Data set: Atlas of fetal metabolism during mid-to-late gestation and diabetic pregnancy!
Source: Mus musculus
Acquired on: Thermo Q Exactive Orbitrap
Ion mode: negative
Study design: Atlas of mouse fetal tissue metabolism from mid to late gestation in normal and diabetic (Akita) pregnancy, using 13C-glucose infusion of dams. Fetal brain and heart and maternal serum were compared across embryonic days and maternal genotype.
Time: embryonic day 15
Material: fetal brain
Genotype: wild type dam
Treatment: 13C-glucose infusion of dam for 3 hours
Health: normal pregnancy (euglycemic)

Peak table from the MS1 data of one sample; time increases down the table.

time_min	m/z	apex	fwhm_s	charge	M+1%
8.98	232.020	6.2e4	18	-	-
8.98	379.067	5.5e4	18	-	-
8.98	431.034	5.4e4	15	-	-
8.98	198.016	3.7e4	18	-	-
9.03	179.045	2.1e5	18	-	-
9.03	357.945	2.0e5	21	-	-
9.03	117.008	2.0e5	9	-	-
9.03	397.077	1.9e5	21	-	-
9.03	179.080	1.5e5	28	-	-
9.03	326.987	1.5e5	18	1	30
9.03	122.905	1.4e5	21	-	-
9.03	523.995	1.2e5	21	-	-
9.03	96.978	1.2e5	18	-	-
9.03	96.958	1.1e5	34	-	-
9.03	194.973	1.1e5	15	-	-
9.03	96.964	1.0e5	18	-	-
9.03	433.940	1.0e5	18	-	-
9.03	672.935	6.0e4	15	-	-
9.03	139.005	5.7e4	28	-	-
9.03	280.012	5.6e4	21	-	-
9.03	277.079	5.5e4	15	-	-
9.03	270.984	5.2e4	21	-	-
9.03	396.080	5.1e4	21	-	-
9.03	96.963	4.8e4	18	-	-
9.03	489.990	4.4e4	12	-	-
9.03	325.182	4.2e4	28	-	-
9.03	210.006	4.1e4	18	-	-
9.03	280.034	3.2e4	31	-	-
9.03	221.983	2.5e4	21	-	-
9.08	158.923	1.8e5	18	-	-
9.08	252.038	1.6e5	28	-	-
9.08	264.038	1.4e5	25	-	-
9.08	98.972	1.4e5	21	-	-
9.08	261.036	1.4e5	15	-	-
9.08	105.018	1.4e5	25	-	-
9.08	294.926	1.3e5	18	-	-
9.08	272.923	1.2e5	21	-	-
9.08	398.953	1.2e5	15	-	-
9.08	455.922	1.1e5	21	-	-
9.08	252.923	1.0e5	31	-	-
9.08	609.062	9.6e4	12	-	-
9.08	268.982	8.9e4	18	-	-
9.08	318.987	8.6e4	21	-	-
9.08	439.083	8.5e4	21	-	-
9.08	335.100	8.3e4	21	-	-
9.08	336.869	8.0e4	15	-	-
9.08	362.994	7.5e4	25	-	-
9.08	300.977	7.5e4	15	-	-
9.08	320.979	7.2e4	15	-	-
9.08	225.983	6.5e4	18	-	-
9.08	239.076	6.4e4	21	-	-
9.08	175.945	6.0e4	21	-	-
9.08	225.060	5.9e4	25	-	-
9.08	416.964	5.9e4	25	-	-
9.08	133.021	5.8e4	25	-	-
9.08	531.916	5.7e4	25	-	-
9.08	141.017	5.4e4	18	-	-
9.08	206.065	5.0e4	15	-	-
9.08	210.032	5.0e4	31	-	-
9.08	234.912	4.9e4	21	-	-
9.08	553.898	4.7e4	15	-	-
9.08	375.008	4.1e4	12	-	-
9.08	219.047	3.8e4	25	-	-
9.08	336.998	3.6e4	15	-	-
9.08	379.927	3.5e4	25	-	-
9.08	502.027	2.7e4	18	-	-
9.13	390.898	2.0e5	22	-	-
9.13	179.047	1.9e5	28	-	-
9.13	179.028	1.9e5	21	-	-
9.13	201.036	1.8e5	28	-	-
9.13	194.936	1.7e5	18	-	-
9.13	308.056	1.6e5	34	-	-
9.13	352.888	1.5e5	22	-	-
9.13	276.023	1.4e5	15	-	-
9.13	135.943	1.3e5	31	-	-
9.13	194.914	1.3e5	18	-	-
9.13	194.937	1.3e5	15	-	-
9.13	179.083	1.2e5	22	-	-
9.13	543.027	1.2e5	18	-	-
9.13	178.990	1.1e5	21	-	-
9.13	179.117	1.1e5	22	-	-
9.13	314.878	1.1e5	22	-	-
9.13	255.911	1.1e5	18	-	-
9.13	479.076	1.0e5	15	-	-
9.13	194.872	8.2e4	15	-	-
9.13	194.977	7.6e4	22	-	-
9.13	125.023	7.5e4	21	-	-
9.13	182.954	7.4e4	59	-	-
9.13	641.003	7.2e4	9	-	-
9.13	96.942	7.0e4	34	-	-
9.13	137.023	7.0e4	22	-	-
9.13	256.909	6.9e4	18	-	-
9.13	219.035	6.4e4	25	-	-
9.13	137.939	6.1e4	22	-	-
9.13	308.990	5.4e4	15	-	-
9.13	662.985	4.8e4	12	-	-
9.13	192.050	4.6e4	12	-	-
9.13	235.012	4.5e4	28	-	-
9.13	256.916	4.5e4	15	-	-
9.13	276.970	3.6e4	15	-	-
9.13	159.028	3.5e4	18	-	-
9.13	232.978	3.5e4	53	-	-
9.13	177.002	3.2e4	22	-	-
9.13	228.047	3.1e4	25	-	-
9.13	185.080	3.1e4	38	-	-
9.13	299.000	2.5e4	19	-	-
9.18	454.974	1.7e5	22	1	27
9.18	396.989	1.5e5	25	-	-
9.18	133.019	1.3e5	28	-	-
9.18	316.952	1.3e5	19	-	-
9.18	133.005	1.2e5	16	-	-
9.18	238.975	1.2e5	18	-	-
9.18	295.051	1.1e5	16	-	-
9.18	134.010	1.1e5	19	-	-
9.18	133.004	1.0e5	12	-	-
9.18	118.012	9.3e4	19	-	-
9.18	96.979	7.8e4	28	-	-
9.18	134.034	7.5e4	25	-	-
9.18	296.055	7.3e4	13	-	-
9.18	72.991	6.4e4	25	-	-
9.18	132.990	6.2e4	25	-	-
9.18	418.971	5.5e4	28	-	-
9.18	133.025	5.1e4	19	-	-
9.18	485.987	5.0e4	13	-	-
9.18	179.042	4.9e4	18	-	-
9.18	432.854	4.9e4	16	-	-
9.18	512.819	4.8e4	12	-	-
9.18	311.167	4.8e4	56	-	-
9.18	232.901	4.5e4	22	-	-
9.18	245.026	4.5e4	25	-	-
9.18	565.008	4.1e4	12	-	-
9.18	510.856	4.0e4	16	-	-
9.18	457.984	3.8e4	12	-	-
9.18	412.867	3.6e4	22	-	-
9.18	414.843	3.5e4	19	-	-
9.18	314.978	3.0e4	19	-	-
9.18	252.972	2.9e4	19	-	-
9.18	275.027	2.8e4	12	-	-
9.23	196.893	2.1e5	22	-	-
9.23	412.880	1.8e5	25	-	-
9.23	394.065	1.5e5	34	-	-
9.23	417.018	1.2e5	19	-	-
9.23	133.033	9.6e4	19	-	-
9.23	269.976	9.5e4	13	-	-
9.23	484.984	9.2e4	16	-	-
9.23	336.885	8.4e4	25	-	-
9.23	198.916	8.2e4	25	-	-
9.23	480.980	8.1e4	19	-	-
9.23	434.862	5.9e4	25	-	-
9.23	378.979	5.4e4	22	-	-
9.23	72.016	4.8e4	19	-	-
9.23	406.032	4.7e4	28	-	-
9.23	419.025	4.6e4	13	-	-
9.23	246.966	4.6e4	13	-	-
9.23	446.974	4.2e4	19	-	-
9.23	549.059	3.4e4	13	-	-
9.23	182.995	3.3e4	54	-	-
9.23	236.986	3.2e4	22	-	-
9.23	135.035	2.9e4	35	-	-
9.23	502.949	2.8e4	16	-	-
9.28	535.034	1.7e5	19	1	21
9.28	349.020	1.4e5	22	1	31
9.28	303.011	1.0e5	16	-	-
9.28	135.044	6.9e4	25	-	-
9.28	134.032	5.8e4	25	-	-
9.28	135.037	5.7e4	25	-	-
9.28	207.002	5.6e4	16	-	-
9.28	322.052	5.5e4	19	-	-
9.28	498.056	4.1e4	16	-	-
9.28	476.955	3.9e4	13	-	-
9.28	408.989	3.1e4	13	-	-
9.28	166.021	2.3e4	16	-	-
9.34	132.997	1.5e5	13	-	-
9.34	380.021	1.0e5	19	-	-
9.34	135.010	8.5e4	31	-	-
9.34	135.033	8.1e4	38	-	-
9.34	497.052	7.6e4	19	-	-
9.34	411.993	7.3e4	16	-	-
9.34	135.069	6.5e4	19	-	-
9.34	134.986	5.5e4	25	-	-
9.34	135.032	5.1e4	38	-	-
9.34	328.935	4.9e4	22	-	-
9.34	390.952	4.5e4	22	-	-
9.34	426.912	3.2e4	16	-	-
9.34	99.007	2.8e4	58	-	-
9.34	402.966	2.5e4	19	-	-
9.39	423.020	2.1e5	16	-	-
9.39	289.114	1.6e5	19	1	31
9.39	346.946	7.6e4	22	-	-
9.39	685.003	7.1e4	13	-	-
9.39	182.955	7.0e4	41	-	-
9.39	587.027	6.9e4	13	-	-
9.39	207.003	6.1e4	22	-	-
9.39	242.032	5.6e4	22	-	-
9.39	422.024	5.1e4	13	-	-
9.39	326.971	4.6e4	13	-	-
9.39	207.046	4.5e4	22	-	-
9.39	228.995	4.1e4	16	-	-
9.39	365.988	3.4e4	16	-	-
9.39	426.062	2.4e4	13	-	-
